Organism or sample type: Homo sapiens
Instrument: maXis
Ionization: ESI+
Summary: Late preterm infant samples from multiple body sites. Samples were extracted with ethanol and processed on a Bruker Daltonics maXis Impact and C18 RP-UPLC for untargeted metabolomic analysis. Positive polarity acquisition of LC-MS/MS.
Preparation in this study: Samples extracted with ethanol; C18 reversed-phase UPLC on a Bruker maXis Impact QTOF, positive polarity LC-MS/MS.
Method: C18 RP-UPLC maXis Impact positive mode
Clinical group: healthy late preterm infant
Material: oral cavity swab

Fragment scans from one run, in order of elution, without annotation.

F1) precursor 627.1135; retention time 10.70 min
[(117.0920,177); (174.0739,188); (175.1349,214); (203.0927,197); (232.1168,113); (233.1758,134); (313.1999,157); (380.2493,171); (389.2522,337); (409.2709,245); (409.7754,112); (438.2924,251); (447.2946,318); (467.3141,215); (496.3309,133); (505.3345,328); (542.0161,121); (563.3800,280); (621.4187,290); (622.4236,111); (624.0370,999); (625.0318,125)]

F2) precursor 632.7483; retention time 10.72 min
[(174.0735,43); (209.0342,29); (232.1144,32); (247.0496,53); (249.0628,35); (251.0628,24); (261.1363,24); (286.8881,23); (305.0904,24); (307.1107,44); (365.1457,44); (423.1919,28); (447.2942,28); (505.3404,44); (563.3751,32); (621.4185,35); (628.7635,97); (629.0999,512); (629.4330,999); (629.7687,571); (630.1039,183); (630.4331,42)]

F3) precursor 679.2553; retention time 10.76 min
[(243.0990,22); (337.1065,522); (338.1093,105); (339.1144,21); (365.1379,999); (366.1397,247)]

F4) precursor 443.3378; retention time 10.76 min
[(179.0676,78); (259.0367,40); (315.0992,49); (333.1152,37); (389.1706,101); (441.3278,42); (443.3371,999)]

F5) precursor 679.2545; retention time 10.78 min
[(288.8809,21); (337.1068,531); (338.1097,101); (365.1381,999); (366.1408,248); (367.1439,33)]

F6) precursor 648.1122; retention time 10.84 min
[(117.0922,96); (186.1263,28); (203.0948,36); (313.1981,23); (337.1073,632); (338.1104,79); (371.2459,30); (380.2507,46); (389.2552,60); (409.2757,43); (409.7697,34); (429.2903,26); (438.2899,61); (447.2987,70); (448.2992,24); (467.3165,37); (467.8224,38); (496.3338,30); (505.3416,40); (563.3716,49); (621.4200,89); (648.1104,999)]

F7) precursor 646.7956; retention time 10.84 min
[(115.0746,116); (117.0931,106); (157.1219,108); (174.0718,91); (175.1337,152); (186.1263,128); (233.1807,102); (331.2142,91); (337.1064,999); (371.2454,146); (380.2495,107); (389.2554,203); (409.2700,244); (438.2896,198); (447.2927,312); (467.3083,165); (496.3305,220); (505.3382,267); (506.3419,100); (525.3560,108); (563.3831,215); (621.4199,194)]

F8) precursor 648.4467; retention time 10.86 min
[(99.0801,26); (117.0928,32); (175.1342,36); (186.1252,39); (273.1824,21); (313.1997,28); (337.1064,371); (338.1091,39); (371.2471,28); (380.2482,45); (389.2521,44); (409.2720,69); (409.7678,21); (438.2916,48); (447.2969,68); (467.3150,43); (505.3372,53); (525.3564,22); (563.3858,46); (621.4187,55); (622.4227,28); (648.4477,999)]

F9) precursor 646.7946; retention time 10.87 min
[(117.0916,387); (175.1331,287); (186.1243,171); (233.1755,194); (313.2013,312); (331.2114,264); (337.1069,999); (351.2271,174); (371.2442,180); (380.2453,487); (380.7482,209); (389.2524,602); (409.2701,345); (409.7712,206); (438.2909,348); (438.7873,210); (447.2932,609); (467.3137,218); (505.3357,344); (525.3552,263); (563.3791,515); (621.4210,390)]

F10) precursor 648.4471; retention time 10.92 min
[(117.0921,46); (157.1227,20); (175.1340,23); (186.1261,25); (313.2007,35); (337.1074,152); (351.2286,19); (380.2501,37); (389.2541,58); (409.2704,41); (438.2906,39); (447.2953,64); (448.2985,21); (467.3115,41); (467.8120,19); (496.3373,44); (505.3382,49); (525.3518,21); (563.3774,54); (621.4218,60); (622.4230,26); (648.4467,999)]

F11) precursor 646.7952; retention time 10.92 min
[(117.0916,508); (175.1343,319); (313.2002,239); (331.2122,213); (337.1065,858); (351.2276,262); (380.2485,405); (389.2535,597); (409.2715,496); (409.7707,245); (438.2898,431); (438.7923,222); (447.2956,999); (467.3080,525); (467.8123,191); (496.3317,348); (505.3360,622); (525.3525,192); (554.3733,212); (563.3776,508); (621.4219,595); (622.4244,223)]

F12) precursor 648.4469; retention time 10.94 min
[(99.0812,18); (117.0919,39); (157.1042,21); (175.1348,23); (186.1259,19); (313.1985,19); (337.1067,109); (380.2493,34); (389.2521,52); (409.2692,49); (438.2922,47); (438.7936,33); (447.2939,56); (467.3137,33); (496.3361,29); (505.3384,53); (525.3509,26); (563.3779,49); (564.3821,20); (621.4242,51); (622.4243,19); (648.4464,999)]

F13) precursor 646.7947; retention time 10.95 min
[(117.0921,557); (175.1345,380); (186.1263,380); (233.1757,254); (313.2010,378); (331.2088,264); (337.1068,623); (371.2415,260); (380.2491,435); (380.7528,299); (389.2520,797); (409.2711,635); (409.7735,386); (438.2899,711); (447.2944,979); (467.3137,493); (496.3292,454); (505.3362,999); (525.3531,274); (563.3787,753); (564.3826,280); (621.4222,853)]

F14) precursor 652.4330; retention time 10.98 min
[(174.0740,130); (175.0709,58); (203.0945,80); (247.0484,49); (249.0636,88); (307.1029,81); (337.1068,801); (338.1110,173); (365.1484,84); (389.2530,51); (447.2958,50); (481.2303,52); (505.3409,57); (539.2769,54); (563.3735,48); (621.4232,105); (648.1214,52); (648.4489,132); (648.7820,952); (649.1138,999); (649.4500,643); (649.7824,161)]

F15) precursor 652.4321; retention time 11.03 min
[(157.1225,41); (174.0745,77); (203.0940,70); (209.0315,50); (232.1157,39); (247.0510,50); (249.0622,58); (261.1353,43); (307.1033,44); (337.1069,999); (338.1086,177); (339.1169,49); (447.2937,50); (481.2370,48); (505.3329,59); (563.3774,56); (621.4252,44); (648.4472,65); (648.7818,602); (649.1158,630); (649.4503,271); (649.7766,42)]

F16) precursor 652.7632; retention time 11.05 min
[(99.0810,31); (115.0764,33); (117.0916,47); (174.0744,33); (175.0687,30); (203.0954,31); (209.0329,53); (251.0578,32); (261.1365,32); (289.1022,30); (337.1072,999); (338.1121,165); (339.1122,41); (365.1416,38); (447.2928,36); (505.3374,32); (563.3746,43); (621.4212,57); (648.7864,54); (649.1193,270); (649.4481,151); (649.7856,95)]

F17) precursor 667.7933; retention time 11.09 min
[(117.0907,53); (175.1318,48); (186.1250,47); (331.2091,66); (351.2307,54); (371.2464,33); (380.2516,53); (389.2527,30); (409.2733,54); (409.7773,33); (438.2888,64); (438.7901,35); (447.2967,84); (467.3099,67); (467.8154,40); (496.3300,34); (505.3331,74); (525.3517,46); (563.3813,103); (621.4216,86); (622.4238,40); (667.7934,999)]

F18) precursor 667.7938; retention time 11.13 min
[(99.0813,36); (117.0915,62); (175.1342,43); (233.1760,25); (313.2005,32); (351.2291,32); (380.2513,40); (380.7490,28); (389.2530,62); (409.2712,48); (409.7715,33); (438.2881,50); (447.2948,76); (467.3107,63); (467.8146,32); (496.3356,35); (505.3338,59); (525.3549,31); (563.3802,56); (621.4223,74); (622.4249,25); (667.7938,999)]

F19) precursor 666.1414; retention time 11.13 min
[(115.0753,325); (117.0926,673); (157.1251,350); (175.1332,690); (186.1260,342); (233.1764,367); (331.2121,356); (371.2401,328); (380.2498,625); (389.2517,846); (409.2716,853); (438.2957,802); (447.2947,999); (467.3134,949); (467.8160,403); (496.3291,312); (505.3388,728); (525.3540,318); (554.3768,461); (563.3798,931); (621.4208,595); (622.4297,341)]

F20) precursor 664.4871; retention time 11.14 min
[(115.0767,297); (117.0921,517); (157.1050,385); (175.1337,559); (186.1255,339); (233.1756,282); (313.2004,293); (331.2105,354); (380.2493,486); (380.7498,345); (389.2513,443); (409.2701,542); (409.7684,267); (438.2917,754); (438.7950,289); (447.2945,999); (467.3114,624); (467.8148,282); (496.3333,500); (505.3377,726); (563.3795,820); (621.4233,685)]

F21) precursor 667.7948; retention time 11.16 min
[(117.0926,41); (157.1050,26); (175.1346,38); (186.1262,33); (313.2014,24); (351.2272,31); (380.2497,53); (389.2514,66); (409.2695,49); (409.7726,28); (438.2917,84); (447.2943,63); (448.2964,25); (467.3144,55); (496.3321,58); (505.3348,58); (525.3555,28); (554.3737,26); (563.3792,60); (621.4215,55); (622.4250,29); (667.7940,999)]

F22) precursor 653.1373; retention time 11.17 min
[(79.0662,28); (87.0450,37); (99.0818,62); (108.0865,172); (115.0770,47); (117.0923,153); (137.1073,54); (157.1248,73); (166.1307,31); (175.1343,112); (195.1513,67); (233.1743,37); (337.1071,999); (338.1105,212); (339.1184,27); (371.2404,32); (389.2523,44); (447.2988,48); (505.3358,40); (563.3808,70); (564.3830,25); (621.4246,38)]

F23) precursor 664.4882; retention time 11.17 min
[(117.0912,553); (157.1062,332); (175.1333,476); (313.1988,294); (351.2260,282); (371.2427,276); (380.2498,383); (380.7512,260); (389.2531,809); (409.2720,673); (409.7719,280); (438.2889,631); (447.2959,999); (467.3110,549); (467.8104,272); (496.3353,546); (496.8332,336); (505.3364,652); (525.3547,292); (563.3808,640); (621.4205,487); (622.4271,280)]

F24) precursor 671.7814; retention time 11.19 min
[(155.0815,30); (174.0727,67); (203.0946,54); (209.0334,28); (232.1156,40); (247.0469,30); (249.0657,41); (261.1334,40); (365.1479,38); (447.2933,36); (481.2335,32); (505.3361,28); (563.3800,35); (621.4290,46); (655.3497,41); (667.4671,33); (667.7930,140); (668.1276,999); (668.3843,30); (668.4614,830); (668.7945,378); (669.1349,114)]

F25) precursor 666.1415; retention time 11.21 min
[(99.0818,262); (117.0918,531); (157.1058,320); (175.1348,395); (313.2012,367); (331.2103,304); (380.2479,539); (389.2538,763); (409.2693,649); (409.7686,304); (438.2876,694); (438.7938,352); (447.2951,999); (467.3119,786); (467.8109,344); (496.3316,420); (496.8332,257); (505.3377,769); (525.3535,407); (563.3784,758); (621.4247,819); (622.4251,331)]

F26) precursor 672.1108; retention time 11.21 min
[(99.0825,103); (174.0740,128); (203.0962,105); (209.0336,65); (232.1167,103); (233.1092,62); (247.0455,63); (307.1044,75); (365.1487,104); (389.2560,83); (423.1910,68); (481.2330,107); (505.3357,122); (539.2728,65); (621.4226,143); (655.3511,63); (667.7912,73); (668.1265,281); (668.4630,999); (668.7936,697); (669.1329,348); (669.4673,94)]

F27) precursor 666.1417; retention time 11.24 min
[(99.0814,335); (117.0920,633); (157.1033,336); (175.1335,528); (186.1244,457); (313.1992,355); (351.2272,355); (380.2483,567); (389.2537,674); (409.2708,595); (438.2885,749); (438.7918,497); (447.2956,999); (467.3119,677); (467.8132,504); (496.3329,574); (496.8347,295); (505.3374,891); (525.3535,355); (525.8532,347); (563.3782,708); (621.4210,873)]

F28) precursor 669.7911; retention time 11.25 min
[(389.2499,20); (447.2952,29); (505.3402,23); (621.4218,21); (667.4590,906); (667.7929,999); (668.1275,686)]

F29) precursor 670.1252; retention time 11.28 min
[(667.4589,821); (667.7935,999); (668.1272,657); (668.4624,265)]

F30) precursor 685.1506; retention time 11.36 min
[(115.0754,320); (117.0909,551); (157.1032,445); (175.1331,348); (233.1761,429); (313.1975,570); (366.1406,342); (380.2475,426); (389.2493,857); (409.2708,735); (409.7758,451); (438.3027,468); (447.2953,999); (448.2995,340); (467.3076,429); (467.8153,420); (496.3289,504); (505.3369,376); (563.3818,534); (621.4280,504); (679.4654,754); (680.4687,384)]

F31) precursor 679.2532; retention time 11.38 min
[(337.1075,489); (338.1113,100); (351.2278,21); (365.1375,999); (366.1416,207); (367.1445,37); (380.2459,44); (389.2538,40); (409.2712,70); (438.2941,27); (447.2977,46); (467.3114,26); (467.8076,25); (496.8358,34); (505.3387,24); (525.3563,39); (554.8759,30); (563.3750,41); (621.4195,27); (676.7911,64); (677.1216,80); (677.4634,74)]

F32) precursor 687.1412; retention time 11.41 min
[(117.0912,46); (157.1038,40); (175.1323,49); (186.1252,41); (380.2476,49); (389.2547,62); (409.2692,50); (409.7722,26); (438.2902,87); (438.7939,37); (447.2960,59); (448.2959,26); (467.3111,56); (467.8139,36); (496.3333,33); (505.3368,54); (525.3538,49); (563.3828,47); (621.4178,66); (679.4691,59); (680.4676,36); (687.1417,999)]

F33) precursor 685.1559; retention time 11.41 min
[(117.0924,819); (157.1049,363); (157.1215,314); (175.1355,497); (186.1255,315); (233.1742,358); (371.2425,447); (380.2462,457); (389.2512,676); (409.2710,921); (438.2915,771); (447.2937,744); (467.3085,562); (496.8318,314); (505.3375,656); (525.3497,333); (554.3753,374); (563.3783,590); (583.3962,349); (621.4191,999); (679.4643,791); (680.4714,333)]

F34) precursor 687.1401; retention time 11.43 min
[(117.0914,50); (175.1336,45); (186.1243,34); (313.2023,40); (331.2098,26); (351.2272,29); (380.2474,73); (389.2506,55); (409.2702,55); (438.2880,75); (447.2955,74); (467.3113,52); (467.8130,36); (496.3368,47); (496.8338,28); (505.3376,72); (525.3541,53); (563.3788,56); (621.4228,69); (679.4601,51); (680.4630,34); (687.1408,999)]

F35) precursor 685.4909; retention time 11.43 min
[(117.0916,437); (157.1073,329); (175.1329,358); (186.1262,535); (233.1759,292); (380.2488,617); (389.2518,913); (409.2724,517); (438.2922,551); (438.7939,411); (447.2950,999); (467.3125,527); (467.8118,467); (496.3356,518); (505.3373,699); (525.3511,434); (525.8598,300); (563.3810,561); (621.4224,615); (622.4224,307); (679.4623,696); (680.4684,280)]

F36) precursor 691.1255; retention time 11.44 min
[(174.0731,29); (175.0741,38); (203.0927,69); (232.1157,50); (247.0494,27); (249.0650,28); (251.0609,29); (365.1434,47); (371.2330,27); (447.2928,26); (505.3276,41); (521.2684,26); (563.3792,29); (597.3229,40); (621.4163,47); (679.4684,47); (686.7947,31); (687.1403,105); (687.4756,999); (687.8100,705); (688.1448,380); (688.4803,126)]

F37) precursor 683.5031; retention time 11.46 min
[(117.0926,536); (175.1348,518); (186.1266,393); (337.1088,456); (338.1077,362); (365.1378,536); (366.1413,598); (380.2477,701); (389.2549,853); (409.2704,821); (438.2924,766); (438.7914,505); (447.2964,999); (467.3114,787); (467.8128,421); (496.3311,568); (496.8339,519); (505.3368,676); (525.3511,401); (563.3805,579); (621.4210,712); (679.4614,762)]

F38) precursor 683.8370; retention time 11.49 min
[(117.0923,538); (157.1043,368); (175.1353,593); (351.2280,386); (366.1406,338); (380.2485,691); (380.7513,309); (389.2508,608); (409.2700,700); (409.7711,390); (438.2897,880); (438.7910,397); (447.2948,999); (467.3101,628); (467.8126,557); (496.3318,446); (505.3372,660); (525.3532,452); (563.3776,775); (621.4227,699); (679.4637,710); (680.4615,319)]

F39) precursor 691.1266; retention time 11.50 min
[(117.0926,22); (157.1223,31); (174.0720,47); (203.0940,29); (247.0455,30); (249.0676,24); (290.1590,22); (365.1476,33); (423.1949,25); (447.2974,30); (563.3770,35); (621.4152,34); (655.3568,24); (679.4588,25); (680.4674,28); (686.7984,31); (687.1434,178); (687.4776,999); (687.8102,674); (688.1467,393); (688.4801,130); (688.8103,40)]

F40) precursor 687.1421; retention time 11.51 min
[(117.0924,38); (175.1341,37); (186.1257,32); (380.2474,55); (389.2528,57); (409.2693,52); (409.7715,24); (438.2916,60); (438.7931,30); (447.2962,77); (467.3111,57); (467.8136,32); (496.3342,34); (505.3365,50); (525.3525,34); (525.8520,23); (554.3763,25); (563.3785,45); (621.4225,55); (622.4266,22); (679.4630,57); (687.1404,999)]

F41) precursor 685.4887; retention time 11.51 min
[(117.0918,541); (175.1337,403); (186.1254,270); (313.2024,323); (351.2253,299); (380.2473,451); (389.2545,742); (409.2706,565); (409.7722,357); (438.2901,883); (438.7922,373); (447.2961,999); (467.3121,663); (496.3334,644); (505.3358,796); (525.3555,517); (525.8555,332); (554.3738,269); (563.3784,623); (621.4191,738); (679.4636,710); (680.4658,300)]

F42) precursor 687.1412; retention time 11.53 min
[(117.0921,57); (175.1340,37); (313.2025,25); (351.2268,27); (380.2481,48); (389.2534,45); (409.2690,48); (409.7709,22); (438.2912,43); (438.7904,26); (447.2957,67); (467.3124,55); (467.8148,32); (496.3318,33); (496.8333,24); (505.3369,60); (525.3518,25); (563.3782,43); (621.4216,47); (679.4626,56); (680.4659,26); (687.1411,999)]

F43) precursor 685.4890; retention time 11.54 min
[(117.0917,662); (157.1051,404); (175.1340,579); (186.1251,424); (351.2276,349); (380.2475,644); (389.2534,785); (409.2703,784); (409.7693,309); (438.2887,825); (438.7930,414); (447.2948,999); (467.3103,746); (467.8138,365); (496.3338,557); (505.3391,774); (525.3540,433); (554.3782,352); (563.3770,655); (583.3970,293); (621.4232,715); (679.4653,754)]

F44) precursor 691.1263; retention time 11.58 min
[(99.0821,26); (174.0740,22); (203.0948,21); (232.1178,23); (249.0632,31); (291.1556,21); (307.1074,27); (365.1483,39); (447.2961,29); (481.2347,22); (563.3692,30); (621.4207,41); (679.4648,33); (686.8126,31); (687.1433,129); (687.3797,36); (687.4752,999); (687.8079,736); (688.1443,460); (688.4787,108); (688.8161,24)]

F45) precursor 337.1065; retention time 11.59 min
[(335.1006,32); (335.1843,112); (337.1059,999)]

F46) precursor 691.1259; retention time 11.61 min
[(117.0908,21); (174.0724,39); (203.0924,27); (209.0357,20); (247.0521,37); (249.0491,25); (307.1033,32); (423.1887,22); (483.2225,21); (563.3734,20); (621.4334,24); (679.4674,23); (686.8022,25); (687.1426,194); (687.3380,21); (687.4744,999); (687.8092,842); (688.1454,465); (688.4815,121); (688.8172,50)]

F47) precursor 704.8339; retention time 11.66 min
[(115.0765,39); (117.0899,47); (157.1042,32); (186.1256,35); (233.1731,50); (313.2013,45); (365.0526,44); (365.1370,999); (366.1432,140); (389.2551,57); (409.2677,46); (409.7755,37); (438.2903,55); (438.8029,40); (447.2965,45); (467.3136,60); (496.3314,85); (505.3341,40); (525.3539,56); (554.3732,32); (563.3811,73); (621.4196,45)]

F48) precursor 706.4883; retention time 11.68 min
[(117.0912,33); (186.1273,31); (365.1381,859); (366.1400,167); (379.2407,45); (380.2480,40); (389.2516,44); (409.2679,63); (409.7747,45); (438.2911,46); (438.7891,44); (447.2967,98); (467.3078,102); (496.3341,58); (505.3396,88); (525.3474,58); (554.3712,46); (563.3772,46); (583.8991,30); (621.4210,73); (679.4547,62); (706.4877,999)]

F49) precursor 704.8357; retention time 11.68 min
[(117.0912,54); (175.1329,89); (233.1731,66); (351.2260,55); (365.1371,999); (366.1394,136); (389.2519,69); (409.2681,112); (409.7738,50); (438.2920,104); (438.7904,53); (447.2927,63); (466.2998,55); (467.3194,110); (505.3418,66); (525.3564,85); (554.3734,55); (563.3830,72); (583.3941,71); (621.4210,76); (679.4673,94); (680.4580,65)]

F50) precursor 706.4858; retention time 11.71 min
[(117.0919,50); (175.1316,27); (186.1246,44); (331.2156,33); (365.1376,455); (366.1416,79); (380.2460,60); (389.2544,37); (409.2696,55); (409.7830,30); (438.2849,57); (447.2931,53); (467.3104,43); (496.3275,41); (505.3337,55); (525.3549,41); (554.3792,40); (563.3814,56); (621.4221,41); (622.4291,29); (679.4599,74); (706.4884,999)]

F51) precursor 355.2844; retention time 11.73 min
[(115.9680,45); (149.0577,46); (353.1895,42); (355.2839,999)]

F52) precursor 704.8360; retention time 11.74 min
[(117.0919,123); (175.1327,158); (186.1254,126); (233.1768,102); (313.2031,124); (351.2268,107); (365.1388,999); (366.1391,142); (380.2478,216); (389.2523,204); (409.2705,222); (438.2897,268); (447.2950,225); (467.3114,273); (467.8169,103); (496.3290,144); (505.3365,192); (525.3535,150); (563.3785,195); (621.4240,184); (679.4583,234); (680.4694,112)]

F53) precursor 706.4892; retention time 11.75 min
[(117.0917,34); (186.1234,28); (365.1372,250); (366.1440,36); (380.2487,44); (389.2537,40); (409.2701,57); (409.7695,45); (438.2886,61); (447.2965,60); (467.3099,43); (467.8132,38); (496.3331,31); (496.8325,30); (505.3353,54); (525.3506,43); (525.8538,28); (554.3727,30); (563.3806,45); (621.4183,51); (679.4683,42); (706.4892,999)]

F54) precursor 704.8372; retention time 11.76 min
[(117.0913,173); (175.1353,133); (186.1256,148); (365.1383,999); (371.2406,156); (380.2461,196); (389.2541,228); (409.2702,259); (438.2909,277); (447.2954,353); (467.3123,282); (467.8133,196); (496.3306,176); (496.8368,150); (505.3346,237); (525.3552,211); (554.3696,149); (563.3797,170); (583.3969,144); (621.4188,274); (679.4642,314); (680.4653,119)]

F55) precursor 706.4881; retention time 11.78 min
[(117.0921,36); (175.1331,29); (365.1380,178); (366.1394,45); (380.2466,49); (389.2515,42); (409.2698,57); (409.7717,29); (438.2910,76); (438.7937,25); (447.2951,73); (467.3120,76); (467.8178,25); (496.3316,57); (496.8330,26); (505.3340,63); (525.3556,31); (554.3666,31); (563.3816,42); (621.4183,41); (679.4645,53); (706.4879,999)]

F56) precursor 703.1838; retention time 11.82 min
[(117.0913,384); (157.1045,383); (175.1341,572); (186.1250,336); (233.1769,350); (351.2268,356); (365.1378,611); (380.2469,670); (389.2531,519); (409.2682,611); (409.7722,413); (438.2875,732); (447.2928,771); (467.3093,999); (467.8130,552); (496.3329,657); (496.8341,432); (505.3378,758); (525.3489,627); (563.3759,643); (621.4218,546); (679.4615,702)]

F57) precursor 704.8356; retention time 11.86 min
[(117.0918,390); (175.1326,264); (351.2247,196); (365.1385,999); (380.2454,299); (389.2527,498); (409.2675,573); (409.7731,250); (438.2930,511); (438.7903,247); (447.2944,576); (467.3112,543); (467.8131,363); (496.3323,382); (496.8342,216); (505.3352,539); (525.3536,404); (525.8550,261); (554.3737,281); (563.3781,337); (621.4185,519); (679.4614,526)]

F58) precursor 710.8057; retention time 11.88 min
[(99.0820,51); (117.0901,23); (174.0746,42); (232.1174,34); (249.0680,34); (261.1349,24); (262.1321,25); (307.1088,30); (365.1365,498); (366.1387,135); (367.1387,30); (423.1929,25); (505.3402,25); (563.3763,33); (621.4194,39); (679.4659,47); (706.4746,76); (706.8210,241); (707.1559,999); (707.4912,546); (707.8273,206); (708.1587,67)]

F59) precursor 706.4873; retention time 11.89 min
[(117.0911,34); (175.1332,29); (365.1381,88); (366.1407,25); (380.2478,34); (389.2514,34); (409.2706,42); (438.2911,60); (438.7941,26); (447.2958,51); (467.3126,51); (467.8149,24); (496.3353,50); (496.8325,23); (505.3372,37); (525.3556,34); (554.3787,22); (563.3770,41); (621.4224,34); (679.4632,38); (680.4684,22); (706.4883,999)]

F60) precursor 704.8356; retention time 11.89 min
[(117.0908,298); (175.1339,304); (186.1252,207); (233.1763,231); (313.1995,231); (365.1373,999); (380.2485,383); (389.2539,495); (409.2687,487); (438.2891,501); (438.7904,289); (447.2961,653); (467.3112,568); (467.8135,318); (496.3303,610); (496.8344,283); (505.3362,491); (525.3530,335); (563.3802,344); (583.3992,245); (621.4231,446); (679.4629,578)]

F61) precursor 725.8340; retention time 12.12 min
[(117.0914,29); (175.1330,30); (186.1244,16); (337.1081,19); (351.2220,17); (380.2522,37); (389.2491,29); (409.2690,48); (438.2892,34); (438.7953,18); (447.2993,38); (467.3074,43); (467.8082,21); (496.3335,21); (496.8341,25); (505.3333,23); (554.3738,17); (583.8988,17); (621.4211,15); (679.4583,23); (706.1442,17); (725.8331,999)]

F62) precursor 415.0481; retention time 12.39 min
[(105.0338,438); (106.0371,43); (149.0603,999); (150.0650,92); (150.9845,101); (168.9951,69); (177.0019,32); (194.9783,31); (195.0089,79); (196.0150,23); (212.9844,138); (220.9910,27); (230.9920,27); (239.0002,253); (240.0044,29); (257.0081,35); (263.0207,20); (265.0202,44); (281.0332,23); (283.0251,267); (284.0276,36); (369.0448,22)]

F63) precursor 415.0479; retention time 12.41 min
[(105.0329,334); (106.0369,25); (149.0602,999); (150.0627,91); (150.9845,125); (168.9933,41); (176.9997,35); (194.9730,26); (195.0129,85); (212.9855,99); (220.9898,29); (230.9960,55); (239.0003,188); (248.9051,25); (254.8926,25); (257.0126,32); (265.0158,48); (283.0271,269); (284.0304,43)]
